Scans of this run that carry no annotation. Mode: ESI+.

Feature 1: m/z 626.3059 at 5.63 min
VERY STRONG (over 50%): [603.2900, 585.2834, 567.2499, 553.1802, 496.2520, 493.3055, 384.0418, 324.2869, 225.1701, 141.1610, 119.0827]
STRONG (15 to 50%): [592.0564, 583.2235, 467.2598, 453.3357, 439.2433, 437.1931, 424.7074, 420.9138, 416.2951, 388.1101, 384.8998, 341.1864, 283.0194, 277.1146, 255.2193, 116.0528, 105.1091]

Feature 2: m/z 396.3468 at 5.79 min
VERY STRONG (over 50%): [336.3198]
STRONG (15 to 50%): [384.4006, 377.9159, 374.9561, 366.4090, 357.1783, 351.1706, 349.2239, 337.3235, 329.1344, 328.1681, 327.8799, 299.9005, 299.1340, 290.8457, 287.9528, 284.2555, 272.8369, 243.1451, 228.8922, 198.1963, 175.0021, 159.0541, 140.9556, 136.0749, 128.0735, 124.0429, 109.0981]

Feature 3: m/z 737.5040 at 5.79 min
VERY STRONG (over 50%): [737.5040]
STRONG (15 to 50%): [437.1929, 198.9586]
MEDIUM (4 to 15%): [647.7840, 647.4600, 644.7300, 643.6951, 642.8275, 626.3585, 605.1368, 570.0939, 541.7663, 532.1981, 481.2103, 446.8755, 445.7829, 438.2077, 401.1206, 352.3270, 320.3995, 306.0594, 305.0825, 299.2155, 289.1522, 282.7786, 184.0704, 155.0783, 135.1185]

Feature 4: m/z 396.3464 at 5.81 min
VERY STRONG (over 50%): [396.3430]
STRONG (15 to 50%): [336.3273]
MEDIUM (4 to 15%): [389.3178, 375.8807, 361.8960, 349.0528, 340.6905, 339.0881, 338.3084, 337.3317, 334.3091, 328.2544, 326.8649, 319.3784, 309.9058, 296.8667, 287.1667, 283.8932, 266.9520, 237.1868, 231.0215, 226.1380, 181.0498, 128.0599, 125.8748, 108.9921, 95.0832, 90.8871]

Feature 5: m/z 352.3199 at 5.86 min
VERY STRONG (over 50%): [352.3219, 336.3264, 212.9130, 106.0842]
STRONG (15 to 50%): [337.3987, 337.3385, 311.0734, 306.8606, 300.0490, 292.3336, 286.9583, 276.2316, 268.9286, 268.0226, 241.0069, 238.2114, 235.8444, 207.1063, 200.1332, 155.0611, 154.9472, 154.0819, 140.0080, 135.0863, 128.1164, 108.9923, 102.0889, 91.0542]

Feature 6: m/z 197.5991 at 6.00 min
VERY STRONG (over 50%): [174.9702, 165.0821, 158.9679, 156.9614, 156.0784, 147.0743]
STRONG (15 to 50%): [192.9830, 187.0152, 186.1323, 186.0861, 184.9916, 177.0848, 176.9590, 168.0760, 165.0237, 164.9854, 163.9768, 163.0825, 157.0710, 157.0530, 150.0690, 148.0584, 140.0695, 138.0687, 134.0455, 133.0457, 129.0652, 126.0355]

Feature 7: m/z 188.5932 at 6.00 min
VERY STRONG (over 50%): [156.0759]
STRONG (15 to 50%): [178.0833, 178.0409, 177.0603, 174.1216, 171.0437, 165.0856, 163.1181, 156.9613, 153.1375, 150.0666, 150.0106, 149.9267, 149.0644, 148.0656, 148.0197, 147.0774, 139.0023, 138.0719, 126.8765, 124.0694, 119.0838, 110.0286, 88.9577, 84.9628]
MEDIUM (4 to 15%): [91.0711]

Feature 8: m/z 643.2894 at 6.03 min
VERY STRONG (over 50%): [643.2836, 463.2259, 283.0182]
STRONG (15 to 50%): [481.2286, 464.2268, 401.2668, 284.0204, 265.0056, 230.1968]
MEDIUM (4 to 15%): [569.2625, 542.2195, 535.3314, 497.7326, 464.2970, 391.6522, 376.3395, 355.1884, 347.1786, 300.0483, 269.7866, 248.9758, 203.1775, 195.0029, 176.9899, 143.0839, 142.9340, 129.0566, 120.9631]

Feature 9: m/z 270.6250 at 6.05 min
VERY STRONG (over 50%): [244.1756, 240.2044, 229.9857, 210.9672, 172.9501, 169.0511, 136.9291, 130.0278, 60.0009]
STRONG (15 to 50%): [259.1648, 253.2789, 253.1770, 251.1524, 246.9871, 233.1117, 230.2421, 224.9820, 223.0678, 209.0397, 199.0623, 193.1880, 191.0405, 190.9662, 164.2046, 154.9394, 130.9981, 97.1011, 65.9254]

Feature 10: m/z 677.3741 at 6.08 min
VERY STRONG (over 50%): [677.3702]
STRONG (15 to 50%): [674.6945, 659.3771, 657.0094, 585.1848, 546.9171, 545.1741, 497.2450, 496.3849, 470.1830, 466.6919, 455.1584, 437.1948, 434.1848, 430.3143, 397.3429, 396.3466, 383.3210, 378.1787, 367.2927, 352.3266, 327.1455, 301.1348, 262.9054, 261.1057, 254.2764, 108.1321, 105.1132]

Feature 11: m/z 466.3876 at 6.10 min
VERY STRONG (over 50%): [466.3853]
STRONG (15 to 50%): [464.3668, 419.1789, 325.2755, 104.1205]
MEDIUM (4 to 15%): [464.4232, 463.2760, 446.8670, 445.3882, 444.3437, 431.0698, 421.1833, 420.8731, 393.3076, 386.8965, 368.9910, 368.8841, 352.3344, 344.0286, 341.2563, 312.3196, 197.0862, 161.0822, 146.1071, 126.0267, 111.1183, 104.1072, 96.0808]

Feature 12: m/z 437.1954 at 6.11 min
VERY STRONG (over 50%): [437.1909]
STRONG (15 to 50%): [411.1935, 409.2961, 403.2226, 394.8750, 368.0403, 331.6650, 305.8959, 303.1151, 299.2051, 283.9705, 266.2821, 264.2617, 259.1137, 248.0605, 235.9877, 213.1316, 184.0515, 179.9729, 167.0433, 153.0465, 142.0770, 141.0736, 137.0582, 119.1044, 109.0150]
MEDIUM (4 to 15%): [229.1811, 185.1432]

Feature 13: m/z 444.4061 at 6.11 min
VERY STRONG (over 50%): [444.4041, 382.3670]
STRONG (15 to 50%): [442.3868, 383.3690, 381.3515, 380.3510, 338.3395, 320.3368]
MEDIUM (4 to 15%): [442.4673, 402.8512, 384.2328, 363.9953, 360.8752, 331.1907, 326.0025, 283.1465, 238.9454, 224.9194, 194.1957, 182.0011, 165.0238, 157.1010, 141.9822, 132.0995, 125.0929, 118.1037, 103.0516, 92.0265]

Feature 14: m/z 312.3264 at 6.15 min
VERY STRONG (over 50%): [312.3285, 230.2501, 149.0572]
STRONG (15 to 50%): [294.9165, 276.9098, 269.9174, 260.9354, 259.2817, 258.8928, 258.2753, 255.2764, 254.2827, 219.0196, 201.0936, 198.2241, 196.9319, 193.8382, 182.9925, 170.9241, 162.9784, 157.1782, 155.0882, 146.1479, 139.0023, 125.0550, 112.9900, 104.1083, 103.0556]

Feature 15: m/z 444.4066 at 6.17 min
VERY STRONG (over 50%): [444.4057, 382.3667]
STRONG (15 to 50%): [442.3839, 441.3715, 426.3790, 383.3757, 380.3520, 338.3371, 336.3210, 330.7564, 265.1321, 190.1479, 134.0755, 132.1008]
MEDIUM (4 to 15%): [414.8030, 384.9583, 368.8916, 339.3521, 337.0110, 302.1020, 247.0184, 243.1232, 241.1919, 235.0079, 194.1873, 179.0668, 168.1737, 135.1162]

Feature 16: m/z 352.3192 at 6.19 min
VERY STRONG (over 50%): [352.3173, 338.3403, 336.3226, 335.6542, 335.3227, 322.3105, 282.2704, 280.8686, 273.1491, 256.8775, 234.8768, 225.8601, 204.7941, 194.9031, 186.9256, 105.0704, 103.0618]
STRONG (15 to 50%): [337.9099, 334.3400, 334.3146, 312.3256, 300.9244, 294.9269, 184.0704, 149.1107, 119.0828, 106.0861, 104.0697]

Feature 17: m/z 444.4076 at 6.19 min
VERY STRONG (over 50%): [444.4043, 382.3662]
STRONG (15 to 50%): [442.3862, 441.3683, 383.3706]
MEDIUM (4 to 15%): [441.9445, 440.3612, 406.7570, 392.3023, 384.3715, 381.4154, 381.3517, 377.3361, 356.3968, 339.3376, 338.3395, 333.1591, 309.2096, 297.8924, 240.0997, 240.0319, 222.1865, 185.9805, 150.0618, 146.1167, 142.0273, 133.1077, 132.0954]

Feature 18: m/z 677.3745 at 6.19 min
VERY STRONG (over 50%): [352.3172]
STRONG (15 to 50%): [677.3652, 396.3374, 104.1063]
MEDIUM (4 to 15%): [617.0895, 577.0867, 572.8040, 566.2064, 554.3380, 539.3200, 509.3461, 474.2459, 473.6657, 463.2095, 403.1707, 397.3595, 353.3160, 352.1834, 343.2285, 335.1406, 329.1741, 307.3727, 265.2495, 229.7988, 185.1866, 184.0661, 178.1206, 162.1037]

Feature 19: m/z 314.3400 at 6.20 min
VERY STRONG (over 50%): [314.3407]
STRONG (15 to 50%): [276.9107, 259.2864, 258.2780, 202.2184, 184.2036, 174.1803]
MEDIUM (4 to 15%): [312.3220, 296.9129, 295.1968, 290.9237, 256.2594, 255.1875, 240.2728, 240.1645, 230.2423, 226.8955, 203.2401, 192.8537, 192.0839, 182.1058, 175.1940, 172.1227, 154.9425, 147.1402, 142.0439, 125.0017, 63.0949]

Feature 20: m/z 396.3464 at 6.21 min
VERY STRONG (over 50%): [396.3434]
STRONG (15 to 50%): [338.3405]
MEDIUM (4 to 15%): [393.3468, 385.0363, 383.9326, 382.3725, 354.8905, 336.3197, 332.2267, 318.3378, 308.3112, 299.2842, 288.8984, 236.9817, 235.0201, 233.0726, 216.7561, 215.0231, 189.1784, 180.0182, 175.0783]
WEAK (up to 4%): [378.9836, 339.3372, 222.0827, 215.0027, 179.0056, 140.0431, 80.0601]

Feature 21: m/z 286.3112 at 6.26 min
VERY STRONG (over 50%): [286.3083, 268.2972, 192.9563, 136.9333]
STRONG (15 to 50%): [276.1385, 269.9337, 256.2592, 246.9995, 234.9559, 226.9223, 212.9805, 197.0190, 194.9724, 190.9585, 189.0033, 184.0692, 180.9106, 166.0063, 162.9505, 161.0291, 158.9611, 152.9997, 149.0037, 134.9445, 131.0003, 118.9221, 104.1087, 59.9439]

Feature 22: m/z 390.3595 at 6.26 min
VERY STRONG (over 50%): [299.3074, 298.3077]
STRONG (15 to 50%): [390.3553, 361.3082, 359.2371, 351.1740, 342.3354, 329.3362, 302.2367, 288.9288, 266.2862, 254.2604, 244.1259, 239.0744, 176.1246, 173.0211, 162.1010, 147.0798, 145.1013, 132.1006]
MEDIUM (4 to 15%): [372.3431, 348.9063, 256.2645, 233.2032, 166.1029, 154.9470, 143.0554, 113.9709]

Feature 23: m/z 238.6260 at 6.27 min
VERY STRONG (over 50%): [212.9965, 194.9752, 188.0311, 172.9498, 154.9389, 142.0201, 136.9328, 118.9178]
STRONG (15 to 50%): [236.9632, 236.1740, 235.0596, 221.0435, 213.9569, 210.1108, 209.9525, 206.0454, 193.9656, 176.9862, 170.0229, 166.9584, 163.9727, 156.9414, 149.0571, 147.0292, 138.9179, 107.0449, 97.9929, 95.0114]

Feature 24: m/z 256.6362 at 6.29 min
VERY STRONG (over 50%): [236.9522, 234.9682, 184.0731, 172.9479, 163.1487, 158.9436, 154.9418, 152.9555, 136.9310, 115.9971, 114.0304, 109.1022]
STRONG (15 to 50%): [252.9651, 236.9174, 230.2452, 228.9794, 217.9381, 200.9300, 199.1101, 197.0386, 195.1392, 187.0751, 169.0777, 144.9960, 138.9320, 137.0978, 118.9211, 102.9204]

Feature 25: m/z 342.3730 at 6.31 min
VERY STRONG (over 50%): [342.3721]
STRONG (15 to 50%): [298.3047, 279.8926, 230.2432, 174.1819, 124.9972]
MEDIUM (4 to 15%): [340.3015, 324.3596, 324.3167, 284.2620, 283.2775, 279.1843, 262.9633, 256.9028, 255.0921, 251.0327, 248.9418, 247.0808, 234.9011, 213.2389, 212.2314, 175.1915, 170.1889, 163.0718, 136.9278, 115.0628, 104.1082, 52.0819]

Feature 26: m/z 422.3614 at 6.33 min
VERY STRONG (over 50%): [422.3567]
MEDIUM (4 to 15%): [420.3221, 419.3945, 416.0190, 404.2881, 392.2863, 376.2046, 358.3781, 357.3471, 332.2157, 332.1903, 322.3130, 271.3014, 268.8727, 253.0725, 252.0168, 236.7490, 224.0789, 222.2190, 217.8848, 181.0256, 177.1635, 167.0818, 161.0973, 152.0393, 142.9356, 132.0770, 111.0680]

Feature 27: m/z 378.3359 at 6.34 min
VERY STRONG (over 50%): [378.3339]
STRONG (15 to 50%): [347.1527, 339.1833, 335.1477, 331.2267, 318.8773, 310.9290, 290.8964, 285.7696, 285.1782, 273.0799, 267.1665, 263.0988, 255.1593, 249.0230, 235.1664, 227.0332, 213.9860, 187.9957, 175.1467, 174.9441, 169.9866, 165.1004, 140.0548, 139.0281, 121.0988, 120.0483, 104.1042]

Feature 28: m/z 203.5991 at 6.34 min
VERY STRONG (over 50%): [184.9666, 143.9953, 134.9520, 131.0846]
STRONG (15 to 50%): [201.0992, 185.9749, 180.0902, 164.9650, 163.1130, 160.9837, 143.0863, 133.1031, 119.0414, 114.9562]
MEDIUM (4 to 15%): [194.9141]

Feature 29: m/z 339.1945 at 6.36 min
VERY STRONG (over 50%): [302.9460, 301.1278, 266.3089, 263.1118, 261.8840, 260.0109, 243.2348, 237.9563, 233.0665, 230.9277, 230.2501, 224.9044, 209.1202, 200.9159, 183.0706, 174.1821, 166.9019, 162.9530, 144.0945, 143.0459, 140.9578, 136.9351, 127.0760]
STRONG (15 to 50%): [324.3669, 309.0486, 290.9744, 228.2245, 210.1281]

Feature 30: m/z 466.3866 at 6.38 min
VERY STRONG (over 50%): [466.3847]
MEDIUM (4 to 15%): [464.3486, 452.8528, 437.1819, 428.2125, 421.2442, 419.1706, 401.1960, 401.1681, 387.7926, 387.1551, 381.2986, 363.1759, 354.8752, 354.2220, 330.3947, 325.2737, 311.3114, 311.1745, 307.8852, 293.9131, 266.2764, 233.2305, 215.1105, 184.0730, 168.0757, 163.0394, 109.0980]

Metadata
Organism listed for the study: Bryozoan and Tunicates
Acquired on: maXis
Study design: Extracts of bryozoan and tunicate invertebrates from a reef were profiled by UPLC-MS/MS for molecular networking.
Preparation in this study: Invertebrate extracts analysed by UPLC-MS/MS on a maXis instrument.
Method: UPLC-MS/MS, maXis
Material: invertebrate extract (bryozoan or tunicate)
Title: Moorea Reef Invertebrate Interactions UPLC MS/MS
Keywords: SILAC, Yeast
MassIVE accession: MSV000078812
